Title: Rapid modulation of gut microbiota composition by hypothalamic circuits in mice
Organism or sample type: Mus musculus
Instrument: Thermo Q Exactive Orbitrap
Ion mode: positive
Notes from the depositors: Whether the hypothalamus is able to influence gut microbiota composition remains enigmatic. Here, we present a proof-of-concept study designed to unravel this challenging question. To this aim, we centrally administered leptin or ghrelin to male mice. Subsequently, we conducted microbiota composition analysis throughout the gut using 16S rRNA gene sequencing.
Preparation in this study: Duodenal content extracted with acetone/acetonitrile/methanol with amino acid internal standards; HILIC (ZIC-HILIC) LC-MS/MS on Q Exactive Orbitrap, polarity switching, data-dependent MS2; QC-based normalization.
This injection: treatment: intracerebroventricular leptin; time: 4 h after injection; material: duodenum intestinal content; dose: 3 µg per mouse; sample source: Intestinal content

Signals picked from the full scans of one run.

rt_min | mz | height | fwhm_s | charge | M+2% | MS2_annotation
11.81 | 191.0403 | 5.1e6 | 10 | - | - |
11.86 | 147.0764 | 1.5e7 | 13 | 1 | - | C5H11N2O3+
11.86 | 120.0655 | 8.8e6 | 16 | - | - | C4H10NO3+
11.86 | 120.0032 | 4.7e6 | 13 | - | - |
11.92 | 81.0448 | 1.7e7 | 19 | - | - |
11.92 | 116.0706 | 1.2e7 | 41 | - | - |
11.92 | 77.0427 | 2.5e6 | 13 | - | - |
11.92 | 79.0431 | 2.4e6 | 16 | - | - |
11.92 | 136.0482 | 2.2e6 | 32 | 1 | - |
11.92 | 117.0659 | 1.9e6 | 16 | 1 | - |
11.97 | 76.0394 | 1.1e8 | 13 | 1 | - |
11.97 | 106.0496 | 3.6e6 | 13 | - | - |
12.02 | 133.0608 | 3.2e7 | 13 | 1 | - |
12.02 | 90.0550 | 2.8e7 | 26 | - | - |
12.08 | 106.0499 | 2.3e7 | 16 | 1 | - |
12.08 | 132.0768 | 4.5e6 | 77 | 1 | - |
12.13 | 83.0604 | 7.0e7 | 22 | - | - |
12.13 | 134.0448 | 1.1e7 | 13 | 1 | - | C4H7NO4 [M+H]+
12.18 | 151.0615 | 5.0e6 | 35 | - | - | C6H7N4O+
12.18 | 120.0807 | 3.0e6 | 38 | - | - |
12.18 | 104.0706 | 2.1e6 | 35 | - | - | C4H10NO2+
12.29 | 76.0394 | 1.5e7 | 16 | - | - |
12.29 | 361.1827 | 8.4e6 | 13 | 1 | 2 | C13H25N6O6+
12.34 | 120.0655 | 8.4e6 | 26 | - | - |
12.34 | 62.0603 | 2.1e6 | 109 | - | - |
12.50 | 177.0870 | 3.1e6 | 13 | 1 | - |
12.61 | 83.0604 | 6.3e7 | 32 | - | - |
12.61 | 176.1030 | 2.1e7 | 13 | 1 | - | Citrulline, C6H13N3O3 [M+H]+
12.61 | 159.0764 | 4.2e6 | 13 | - | - | C6H11N2O3+
12.61 | 151.0615 | 4.0e6 | 23 | - | - | C6H7N4O+
12.61 | 198.0849 | 3.4e6 | 13 | - | - |
12.72 | 216.0631 | 3.2e7 | 10 | 1 | - |
12.72 | 95.0604 | 7.0e6 | 32 | - | - | C5H7N2+
12.83 | 81.0448 | 2.0e7 | 93 | - | - |
12.88 | 132.1019 | 2.5e7 | 45 | - | - | C6H14NO2+
12.88 | 90.0550 | 2.1e7 | 71 | - | - |
12.88 | 116.0706 | 1.1e7 | 45 | - | - |
12.88 | 150.0583 | 5.2e6 | 55 | - | - | Methionine, C5H11NO2S [M+H]+
12.88 | 151.0614 | 4.7e6 | 23 | - | - | C6H7N4O+
12.88 | 137.0458 | 2.5e6 | 90 | - | - |
